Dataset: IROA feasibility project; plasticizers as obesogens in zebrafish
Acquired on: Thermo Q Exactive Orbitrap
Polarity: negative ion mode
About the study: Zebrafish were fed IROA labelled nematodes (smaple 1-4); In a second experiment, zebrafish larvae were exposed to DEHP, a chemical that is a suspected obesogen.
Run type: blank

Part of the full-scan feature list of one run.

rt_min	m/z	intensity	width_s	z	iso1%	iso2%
11.81	859.265	5.6e3	1	-	-	-
11.82	313.166	8.4e3	2	-	-	-
11.82	219.893	5.0e3	2	-	-	-
11.83	325.202	7.5e3	2	-	-	-
11.84	237.150	4.7e3	2	-	-	-
11.84	308.916	6.8e3	1	-	-	-
11.84	178.842	5.2e3	8	-	-	-
11.86	112.989	1.1e4	5	-	-	-
11.87	207.139	1.8e4	3	-	-	-
11.87	241.145	6.2e3	3	-	-	-
11.88	203.988	6.7e3	2	-	-	-
11.89	201.992	1.5e4	3	-	-	-
11.90	331.248	9.0e3	3	-	-	-
11.90	112.954	5.4e3	34	-	-	-
11.90	126.881	4.9e3	6	-	-	-
11.91	307.156	7.0e3	2	-	-	-
11.91	176.843	5.0e3	1	-	-	-
11.93	119.036	4.7e3	2	-	-	-
11.93	305.081	5.4e3	3	-	-	-
11.94	117.019	8.7e3	3	-	-	-
11.94	488.895	5.4e3	2	-	-	-
11.95	112.999	1.6e4	4	-	-	-
11.95	218.986	7.3e3	3	-	-	-
11.97	368.976	3.1e4	3	-	-	-
11.97	92.007	2.7e4	20	-	-	-
11.99	476.278	4.7e3	4	-	-	-
12.00	91.030	6.3e3	4	-	-	-
12.00	165.020	4.5e3	2	-	-	-
12.02	377.159	8.0e3	2	-	-	-
12.02	188.933	6.2e3	7	-	-	-
12.02	183.103	5.5e3	1	-	-	-
12.02	412.967	2.6e4	3	-	-	-
12.02	257.177	1.3e4	2	-	-	-
12.02	504.866	5.7e3	2	-	-	-
12.02	253.145	4.6e3	2	-	-	-
12.02	168.989	5.4e3	3	-	-	-
12.03	112.999	1.4e4	1	-	-	-
12.04	401.293	4.7e3	2	-	-	-
12.04	112.989	1.1e4	2	-	-	-
12.04	411.324	5.9e3	3	-	-	-
12.05	564.331	5.7e3	5	-	-	-
12.05	100.004	5.4e3	5	-	-	-
12.09	93.008	1.4e4	101	-	-	-
12.09	279.160	9.6e3	2	-	-	-
12.10	89.024	1.1e4	67	-	-	-
12.10	176.961	5.6e3	4	-	-	-
12.10	126.881	5.0e3	5	-	-	-
12.11	177.092	9.8e3	2	-	-	-
12.11	236.142	1.6e4	2	-	-	-
12.12	221.154	1.5e4	3	1	13	-
12.12	429.151	1.5e4	2	-	-	-
12.12	351.134	8.3e3	2	-	-	-
12.12	120.057	5.6e3	3	-	-	-
12.12	378.155	5.0e3	1	-	-	-
12.12	423.133	4.5e3	2	-	-	-
12.12	236.106	2.0e4	2	1	9	-
12.12	329.153	1.0e4	2	-	-	-
12.12	220.147	8.3e3	2	-	-	-
12.12	497.139	5.9e3	1	-	-	-
12.12	176.936	4.7e3	3	-	-	-
12.13	273.207	1.1e4	2	-	-	-
12.13	395.243	1.5e4	3	1	35	-
12.13	431.220	8.3e3	2	-	-	-
12.13	91.030	6.5e3	6	-	-	-
12.14	82.971	8.6e3	2	-	-	-
12.16	112.989	1.2e4	3	-	-	-
12.17	169.123	5.7e3	3	-	-	-
12.17	646.859	4.5e3	1	-	-	-
12.17	445.147	4.7e3	2	-	-	-
12.18	78.958	5.6e3	4	-	-	-
12.18	377.159	1.6e4	3	1	24	-
12.19	208.142	6.6e3	3	-	-	-
12.20	192.929	5.1e3	1	-	-	-
12.21	296.890	5.1e3	1	-	-	-
12.22	497.945	5.2e3	2	-	-	-
12.22	480.955	8.8e3	3	-	-	-
12.22	307.156	8.5e3	2	-	-	-
12.22	88.004	4.7e3	4	-	-	-
12.23	346.974	2.5e4	3	-	-	-
12.23	168.989	4.5e3	3	-	-	-
12.24	243.197	1.2e4	2	-	-	-
12.27	582.882	6.5e3	9	-	-	-
12.27	435.297	8.0e3	2	-	-	-
12.27	218.986	4.5e3	4	-	-	-
12.28	287.223	5.5e3	2	-	-	-
12.30	112.999	1.7e4	3	-	-	-
12.31	113.018	5.1e3	14	-	-	-
12.32	355.177	5.5e3	2	-	-	-
12.32	240.911	5.7e3	2	-	-	-
12.33	92.007	2.6e4	15	-	-	-
12.34	343.213	8.8e3	3	-	-	-
12.34	296.890	5.7e3	3	-	-	-
12.35	435.296	3.5e4	2	1	22	-
12.35	425.268	8.8e3	2	1	18	-
12.35	601.321	6.4e3	2	-	-	-
12.36	307.156	6.1e3	2	-	-	-
12.37	112.989	1.2e4	6	-	-	-
12.38	309.170	2.6e4	5	1	19	-
12.39	91.030	5.8e3	2	-	-	-
12.39	188.933	5.1e3	2	-	-	-
12.42	277.180	1.1e4	2	-	-	-
12.43	287.223	8.4e3	2	-	-	-
12.44	112.989	1.3e4	4	-	-	-
12.46	92.007	2.6e4	19	-	-	-
12.46	94.925	5.1e3	3	-	-	-
12.47	112.999	1.5e4	4	-	-	-
12.48	172.868	5.6e3	5	-	-	-
12.48	75.008	4.7e3	3	-	-	-
12.49	89.024	9.8e3	5	-	-	-
12.49	296.890	4.9e3	6	-	-	-
12.50	271.192	1.1e4	2	-	-	-
12.50	91.030	4.7e3	2	-	-	-
12.51	333.135	6.1e3	3	-	-	-
12.52	377.159	7.1e3	2	-	-	-
12.52	315.255	6.0e3	2	-	-	-
12.53	128.959	6.5e3	1	-	-	-
12.53	91.030	5.0e3	3	-	-	-
12.54	219.893	5.4e3	8	-	-	-
12.55	297.152	7.8e3	6	-	-	-
12.55	376.903	5.3e3	2	-	-	-
12.58	89.024	1.1e4	62	-	-	-
12.58	106.041	2.6e4	2	-	-	-
12.58	176.936	5.6e3	2	-	-	-
12.61	195.139	8.0e3	2	-	-	-
12.61	375.104	6.2e3	2	-	-	-
12.61	646.859	5.3e3	3	-	-	-
12.61	78.958	4.5e3	4	-	-	-
12.61	307.115	3.0e4	3	1	11	-
12.61	324.106	9.9e3	3	-	-	-
12.62	90.998	5.6e3	2	-	-	-
12.63	578.868	7.6e3	16	-	-	-
12.63	198.894	5.1e3	2	-	-	-
12.64	894.550	4.7e3	3	-	-	-
12.65	301.097	9.1e3	2	-	-	-
12.66	94.925	5.7e3	2	-	-	-
12.66	283.866	4.6e3	2	-	-	-
12.66	207.139	4.9e3	2	-	-	-
12.67	197.963	2.2e4	177	-	-	-
12.67	171.139	1.2e4	4	-	-	-
12.68	333.169	5.6e3	1	-	-	-
12.69	112.989	1.4e4	7	-	-	-
12.69	379.175	6.7e3	2	-	-	-
12.69	562.897	5.6e3	2	-	-	-
12.70	297.153	7.6e3	4	-	-	-
12.71	80.974	1.3e4	118	-	-	-
12.72	315.255	3.2e4	2	1	21	-
12.73	239.129	1.5e4	4	1	13	-
12.73	91.030	7.2e3	4	-	-	-
12.74	94.925	6.1e3	4	-	-	-
12.75	137.024	4.8e3	2	-	-	-
12.76	92.025	1.7e4	17	-	-	-
12.76	127.015	8.5e3	5	-	-	-
12.76	176.843	5.5e3	8	-	-	-
12.76	378.155	1.4e4	2	-	-	-
12.76	100.961	1.2e4	37	-	-	-
12.76	119.036	6.9e3	3	-	-	-
12.76	75.008	4.8e3	2	-	-	-
12.76	141.067	4.7e3	5	-	-	-
12.77	423.134	8.5e3	2	-	-	-
12.77	121.030	8.2e3	5	-	-	-
12.77	193.160	6.6e3	2	-	-	-
12.77	331.151	6.2e3	1	-	-	-
12.77	120.057	5.8e3	4	-	-	-
12.77	383.145	5.8e3	1	-	-	-
12.77	130.041	5.6e3	2	-	-	-
12.77	419.123	5.3e3	1	-	-	-
12.77	166.924	5.0e3	2	-	-	-
12.77	429.151	3.0e4	2	1	23	-
12.77	106.041	2.9e4	2	-	-	-
12.77	92.007	2.6e4	11	-	-	-
12.77	351.133	1.6e4	2	-	-	-
12.77	329.154	1.5e4	2	-	-	-
12.77	497.139	1.0e4	3	1	41	-
12.77	87.008	8.9e3	28	-	-	-
12.77	126.881	7.6e3	5	-	-	-
12.77	107.036	6.2e3	2	-	-	-
12.77	176.936	5.7e3	5	-	-	-
12.77	118.041	5.4e3	2	-	-	-
12.77	119.025	5.4e3	2	-	-	-
12.77	609.338	5.2e3	1	-	-	-
12.77	329.233	5.2e3	3	-	-	-
12.77	353.132	5.0e3	2	-	-	-
12.77	109.041	4.9e3	3	-	-	-
12.78	90.999	7.5e3	3	-	-	-
12.78	565.126	7.1e3	2	-	-	-
12.78	178.842	6.3e3	4	-	-	-
12.78	172.941	5.3e3	3	-	-	-
12.78	112.989	1.6e4	3	-	-	-
12.78	146.924	5.2e3	2	-	-	-
12.79	257.212	5.7e3	1	-	-	-
12.79	144.943	5.4e3	2	-	-	-
12.79	94.980	6.7e3	9	-	-	-
12.79	128.878	5.5e3	4	-	-	-
12.79	91.022	2.0e4	3	-	-	-
12.79	349.055	1.2e4	3	1	35	45
12.79	383.241	9.1e3	3	-	-	-
12.79	91.030	6.1e3	3	-	-	-
12.79	227.071	5.6e3	3	-	-	-
12.80	359.084	1.1e4	2	1	32	-
12.80	297.047	8.5e3	3	-	-	-
12.85	335.052	2.3e4	2	1	10	-
12.85	119.036	9.1e3	3	-	-	-
12.85	128.959	6.1e3	9	-	-	-
12.85	112.953	4.8e3	12	-	-	-
12.87	309.175	2.9e4	3	1	24	-
12.91	249.149	1.7e4	3	1	13	-
12.92	94.980	7.2e3	7	-	-	-
12.94	144.992	6.4e3	3	-	-	-
12.95	249.113	2.3e4	3	-	-	-
12.95	194.082	4.8e3	2	-	-	-
12.96	263.166	2.3e4	3	1	20	-
12.97	383.241	4.0e4	3	1	22	-
12.97	451.231	8.4e3	3	1	24	-
12.97	285.207	1.2e4	2	-	-	-
12.97	351.230	9.8e3	2	-	-	-
12.97	373.213	6.0e3	2	-	-	-
12.97	120.057	4.6e3	3	-	-	-
12.98	312.172	5.4e3	10	-	-	-
12.98	141.067	5.0e3	3	-	-	-
12.99	311.170	2.1e4	12	-	-	-
13.00	353.199	2.0e4	2	1	22	-
13.00	363.144	6.4e3	2	-	-	-
13.00	78.959	4.5e3	2	-	-	-
13.01	92.007	2.7e4	6	-	-	-
13.01	91.030	5.6e3	4	-	-	-
13.01	84.990	6.2e3	4	-	-	-
13.02	243.197	8.5e3	2	-	-	-
13.03	582.882	4.6e3	3	-	-	-
13.05	112.989	1.5e4	6	-	-	-
13.07	397.226	1.1e4	2	-	-	-
13.09	91.030	5.4e3	4	-	-	-
13.09	296.890	6.8e3	6	-	-	-
13.09	136.910	6.0e3	8	-	-	-
13.09	630.886	5.0e3	3	-	-	-
13.10	146.923	4.9e3	4	-	-	-
13.10	313.239	7.1e3	3	-	-	-
13.10	441.253	4.6e3	2	-	-	-
13.11	421.227	1.1e4	2	-	-	-
13.12	233.155	8.5e3	3	-	-	-
13.12	109.041	5.3e3	1	-	-	-
13.14	361.163	2.3e4	3	1	20	-
13.16	269.131	1.7e4	43	-	-	-
13.16	91.030	6.7e3	2	-	-	-
13.16	376.903	5.2e3	3	-	-	-
13.17	140.986	2.5e4	472	-	-	-
13.17	494.912	4.6e3	3	-	-	-
13.17	172.868	5.8e3	4	-	-	-
13.17	271.228	5.7e3	4	-	-	-
13.18	126.881	5.1e3	2	-	-	-
13.19	224.093	3.3e4	3	1	12	-
13.19	266.104	7.1e3	2	-	-	-
13.20	371.244	7.1e3	3	-	-	-
13.20	228.994	4.6e3	2	-	-	-
13.21	223.134	7.0e3	2	-	-	-
13.21	87.008	1.0e4	5	-	-	-
13.22	311.169	2.3e4	5	-	-	-
13.23	112.955	5.0e3	46	-	-	-
13.24	312.172	5.3e3	4	-	-	-
13.24	367.151	9.0e3	2	-	-	-
13.24	481.144	6.7e3	2	-	-	-
13.25	345.169	3.2e4	2	1	21	-
13.25	413.156	1.4e4	2	1	26	-
13.25	91.030	6.4e3	5	-	-	-
13.26	92.007	2.8e4	26	-	-	-
13.26	144.992	6.3e3	4	-	-	-
13.26	90.981	5.5e3	9	-	-	-
13.27	347.200	4.7e3	1	-	-	-
13.27	239.069	1.6e4	2	-	-	-
13.27	313.239	1.0e4	3	-	-	-
13.27	636.827	5.3e3	2	-	-	-
13.29	136.910	6.3e3	7	-	-	-
13.30	92.025	1.6e4	38	-	-	-
13.31	112.989	1.2e4	3	-	-	-
13.32	494.912	7.6e3	4	-	-	-
13.32	271.229	7.0e3	3	-	-	-
13.33	126.881	5.0e3	2	-	-	-
13.34	192.929	5.0e3	3	-	-	-
13.36	552.868	5.2e3	3	-	-	-
13.37	172.868	5.0e3	8	-	-	-
13.38	432.865	4.6e3	2	-	-	-
13.39	514.896	4.8e3	4	-	-	-
13.42	325.185	2.3e4	14	-	-	-
13.43	112.998	1.5e4	5	-	-	-
13.43	112.989	1.1e4	6	-	-	-
13.43	96.960	9.7e3	48	-	-	-
13.44	299.223	5.2e3	2	-	-	-
13.44	364.878	4.9e3	1	-	-	-
13.44	78.958	4.6e3	2	-	-	-
13.45	326.188	6.7e3	5	-	-	-
13.46	240.911	5.3e3	6	-	-	-
13.47	143.036	5.4e3	3	-	-	-
13.47	656.883	4.4e3	3	-	-	-
13.49	141.067	6.5e3	4	-	-	-
13.49	311.974	6.3e3	1	-	-	-
13.49	271.229	5.6e3	2	-	-	-
13.50	127.015	6.3e3	6	-	-	-
13.50	146.924	4.8e3	2	-	-	-
13.50	191.931	4.5e3	1	-	-	-
13.50	144.992	5.9e3	9	-	-	-
13.50	555.217	5.0e3	2	-	-	-
13.52	293.179	3.1e4	4	1	18	-
13.52	376.902	6.0e3	3	-	-	-
13.54	120.057	5.9e3	4	-	-	-
13.55	345.133	2.5e4	2	1	19	-
13.55	92.007	2.4e4	6	-	-	-
13.55	413.118	5.4e3	1	-	-	-
13.56	143.036	5.9e3	3	-	-	-
13.56	92.928	8.7e3	14	-	-	-
13.56	224.141	6.0e3	2	-	-	-
13.56	221.154	5.4e3	1	-	-	-
13.56	568.840	5.1e3	1	-	-	-
13.57	329.233	4.5e3	8	-	-	-
13.59	239.059	5.5e3	5	-	-	-
13.61	92.007	2.3e4	23	-	-	-
13.61	247.134	5.4e3	1	-	-	-
13.62	229.009	8.2e3	2	-	-	-
13.62	656.883	4.6e3	3	-	-	-
13.63	118.041	4.8e3	2	-	-	-
13.64	271.228	5.9e3	2	-	-	-
13.65	259.037	2.2e4	3	1	10	-
13.65	94.925	6.0e3	9	-	-	-
13.67	394.890	8.6e3	70	-	-	-
13.69	80.974	1.2e4	18	-	-	-
13.69	313.239	4.6e3	3	-	-	-
13.70	282.098	5.2e3	3	-	-	-
13.70	112.999	1.6e4	4	-	-	-
13.71	850.564	5.3e3	3	-	-	-
13.71	109.041	6.2e3	2	-	-	-
13.73	91.030	8.1e3	6	-	-	-
13.74	419.302	5.4e3	2	-	-	-
13.75	325.185	2.5e4	5	1	21	-
13.75	112.989	1.3e4	3	-	-	-
13.77	103.976	4.6e3	4	-	-	-
13.78	271.229	5.6e3	3	-	-	-
13.78	656.883	4.7e3	3	-	-	-
13.79	222.077	5.3e3	2	-	-	-
13.81	588.895	1.1e4	116	-	-	-
13.81	562.897	7.1e3	9	-	-	-
13.82	656.891	4.8e3	2	-	-	-
13.83	337.205	1.2e4	3	1	16	-
13.83	188.933	4.9e3	5	-	-	-
13.84	94.925	5.7e3	3	-	-	-
13.84	109.041	7.2e3	2	-	-	-
13.85	269.213	4.6e3	1	-	-	-
13.85	277.181	4.7e3	1	-	-	-
13.86	112.999	1.6e4	5	-	-	-
13.87	119.025	6.1e3	1	-	-	-
13.87	118.041	5.8e3	7	-	-	-
13.87	419.302	4.9e3	3	-	-	-
13.87	100.004	4.9e3	4	-	-	-
13.88	113.017	5.1e3	53	-	-	-
13.89	91.030	6.9e3	2	-	-	-
13.89	249.964	4.5e3	2	-	-	-
13.90	117.020	5.2e3	4	-	-	-
13.90	167.038	1.3e4	3	-	-	-
13.90	387.098	9.4e3	3	1	21	-
13.90	87.008	8.1e3	22	-	-	-
13.90	434.104	4.9e3	3	1	37	-
13.90	145.051	4.6e3	5	-	-	-
13.91	423.074	1.9e4	3	1	39	60
13.91	166.040	1.7e4	3	-	-	-
13.91	211.046	1.1e4	3	-	-	-
13.91	433.104	9.3e3	2	-	-	-
13.92	297.244	8.5e3	3	-	-	-
13.92	313.239	7.2e3	2	-	-	-
13.92	93.008	1.2e4	50	-	-	-
13.92	339.199	1.1e4	14	-	-	-
13.93	233.155	7.0e3	3	-	-	-
13.94	381.232	9.8e3	3	1	16	-
13.94	656.890	4.6e3	2	-	-	-
13.95	157.012	4.6e3	2	-	-	-
13.95	83.036	8.4e3	58	-	-	-
13.95	378.919	4.5e3	7	-	-	-
13.96	218.987	4.8e3	2	-	-	-
13.96	271.228	6.8e3	2	-	-	-
13.96	500.853	5.3e3	5	-	-	-
13.96	580.866	4.6e3	1	-	-	-
13.97	630.885	6.5e3	3	-	-	-
13.97	138.860	4.5e3	1	-	-	-
13.98	257.132	1.8e4	3	-	-	-
13.98	89.024	9.9e3	40	-	-	-
13.98	259.128	6.8e3	1	-	-	-
13.99	425.258	5.9e3	2	-	-	-
14.00	307.194	7.1e3	3	-	-	-
14.00	329.234	4.5e3	2	-	-	-
14.02	291.159	8.1e3	3	-	-	-
14.03	85.004	1.5e4	8	-	-	-
14.03	109.041	6.2e3	3	-	-	-
14.03	107.036	5.4e3	4	-	-	-
14.04	817.536	4.5e3	6	-	-	-
14.04	82.971	6.9e3	3	-	-	-
14.05	646.859	6.0e3	2	-	-	-
14.05	132.057	4.5e3	2	-	-	-
14.05	297.243	4.5e3	3	-	-	-
14.07	91.030	8.8e3	16	-	-	-
14.07	207.139	5.2e3	1	-	-	-
14.08	128.878	4.8e3	1	-	-	-
14.10	729.178	6.6e3	10	-	-	-
14.13	107.036	5.6e3	2	-	-	-
14.14	298.887	6.1e3	1	-	-	-
